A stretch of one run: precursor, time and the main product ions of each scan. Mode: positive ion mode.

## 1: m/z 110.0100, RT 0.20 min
#peak_mz	relative abundance
68.9824	495
69.9831	41
82.0139	260
86.9928	751
87.9933	60
100.0243	686
101.0250	55
105.0033	999
106.0040	72

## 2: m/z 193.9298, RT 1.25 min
#peak_mz	relative abundance
58.0656	253
107.0488	51
135.0440	999
170.9144	79
188.9246	163
193.9301	117

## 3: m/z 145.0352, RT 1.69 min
#peak_mz	relative abundance
84.9597	139
97.0075	51
104.0086	41
121.9661	138
122.0191	999
126.9551	62

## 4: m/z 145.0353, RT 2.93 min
#peak_mz	relative abundance
84.9598	121
97.0077	58
104.0088	41
118.0651	139
121.9664	66
122.0192	999

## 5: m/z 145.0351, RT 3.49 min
#peak_mz	relative abundance
84.9598	110
97.0075	62
104.0084	39
121.9661	104
122.0192	999

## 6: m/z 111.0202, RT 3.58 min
#peak_mz	relative abundance
55.0547	89
69.9343	95
70.0655	37
70.9420	353
70.9580	214
83.0603	34
87.0041	201
88.0042	999
88.9523	104
88.9684	44
89.0020	170
93.0701	44
97.0095	379
98.0071	134

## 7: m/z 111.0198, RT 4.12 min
#peak_mz	relative abundance
70.9422	97
70.9582	112
87.0041	103
88.0043	999
88.9523	35
88.9686	34
89.0019	243
97.0095	424
98.0072	105

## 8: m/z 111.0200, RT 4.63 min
#peak_mz	relative abundance
70.9421	70
70.9582	74
78.9991	37
87.0041	124
88.0043	999
89.0020	202
97.0096	351
98.0072	93

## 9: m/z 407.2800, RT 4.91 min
#peak_mz	relative abundance
73.0874	506
165.0721	629
274.3302	559
297.3162	674
335.2376	999
345.1993	652
353.2473	911

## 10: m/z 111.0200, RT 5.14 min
#peak_mz	relative abundance
70.9421	69
70.9581	56
77.9990	41
78.9991	43
87.0041	166
88.0043	999
89.0020	223
97.0096	352
98.0072	83

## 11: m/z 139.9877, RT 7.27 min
#peak_mz	relative abundance
56.9652	30
57.9352	183
74.0966	62
98.9612	99
116.9718	999
139.9877	56

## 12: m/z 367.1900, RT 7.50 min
#peak_mz	relative abundance
116.9721	323
116.9845	210
145.0158	170
158.9951	344
170.9951	181
173.0108	584
174.9901	527
177.0054	285
181.0519	163
185.0102	186
189.0053	663
285.1362	332
303.1459	999
321.1569	565

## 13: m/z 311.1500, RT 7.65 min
#peak_mz	relative abundance
131.0000	332
140.9844	137
142.9997	155
157.0160	149
167.0363	136
170.9949	228
171.0312	89
174.9899	625
181.0520	104
185.0104	382
189.0055	999
195.0677	123
199.0262	215
203.0207	342

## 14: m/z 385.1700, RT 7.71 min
#peak_mz	relative abundance
131.0001	161
140.9843	423
142.9999	203
169.0153	165
170.9949	307
174.9900	525
185.0105	266
189.0055	999
197.0105	196
209.0106	211
211.0260	262
215.0195	174
223.0264	178
385.1669	918

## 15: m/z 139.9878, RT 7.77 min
#peak_mz	relative abundance
57.9352	160
74.0966	80
98.9612	94
116.9718	999
139.9878	50

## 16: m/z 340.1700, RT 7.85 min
#peak_mz	relative abundance
132.9955	188
142.9796	188
144.9957	200
159.0115	198
169.0319	171
172.9909	286
176.9852	440
187.0058	387
191.0007	999
192.0031	220
192.9987	159
201.0212	187
205.0164	310
227.0374	313

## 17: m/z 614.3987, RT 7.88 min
#peak_mz	relative abundance
55.9349	177
59.0497	53
71.9298	46
72.9374	134
90.9478	58
237.0582	50
275.0727	123
277.0892	175
278.0949	125
291.1042	63
295.0978	43
332.1432	175
334.1587	999
335.1656	127

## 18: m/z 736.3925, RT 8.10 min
#peak_mz	relative abundance
86.0965	126
184.0733	999
185.0763	148
186.0785	41
213.1246	56
257.0011	38
505.5818	37
636.7296	40

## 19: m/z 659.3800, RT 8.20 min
#peak_mz	relative abundance
59.0495	100
67.0598	48
90.9766	999
135.0992	73
260.2706	68
301.2111	786
392.9317	60
522.6154	62

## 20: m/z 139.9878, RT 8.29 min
#peak_mz	relative abundance
57.9352	166
74.0966	106
98.9612	93
116.9718	999
139.9877	53

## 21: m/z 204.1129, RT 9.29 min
#peak_mz	relative abundance
72.9374	54
113.9636	999
122.0713	35
131.9744	319
154.9903	114
163.0981	43
187.0975	35
204.1118	98

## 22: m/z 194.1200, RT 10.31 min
#peak_mz	relative abundance
57.8916	50
58.0578	46
58.0656	129
101.1170	58
130.0029	53
135.0439	608
162.9636	51
181.9092	71
194.1168	999

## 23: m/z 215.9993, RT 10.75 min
#peak_mz	relative abundance
75.0382	47
87.9770	999
89.8948	56
173.9889	476
194.8516	57

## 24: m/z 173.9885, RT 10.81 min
#peak_mz	relative abundance
57.9191	448
87.9771	999
96.9379	539

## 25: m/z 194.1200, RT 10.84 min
#peak_mz	relative abundance
58.0655	123
69.9958	59
85.0637	45
87.9771	99
90.8763	59
92.9825	51
135.0439	628
135.0540	90
194.1167	999

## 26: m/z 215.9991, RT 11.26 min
#peak_mz	relative abundance
87.9770	999
130.1254	33
173.9887	500

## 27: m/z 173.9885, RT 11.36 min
#peak_mz	relative abundance
58.0301	373
83.9732	371
87.9769	752
103.1116	404
132.0810	999

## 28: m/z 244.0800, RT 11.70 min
#peak_mz	relative abundance
51.0171	50
52.0372	51
113.9383	81
115.9639	102
116.9714	99
138.1368	63
226.0688	78
244.0799	999

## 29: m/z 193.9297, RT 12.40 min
#peak_mz	relative abundance
58.0657	364
108.0663	34
111.9684	147
113.9638	45
135.0440	999
141.9701	170
149.0592	34
152.8140	32
164.9843	53
170.9137	412
170.9732	135
188.9244	732
193.9302	522

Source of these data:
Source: Mus musculus
MS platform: Q Exactive
Preparation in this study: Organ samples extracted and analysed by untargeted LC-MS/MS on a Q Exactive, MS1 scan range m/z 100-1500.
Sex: female
Material: liver
Title: ABX 3D Mouse Plates 22-28
Repository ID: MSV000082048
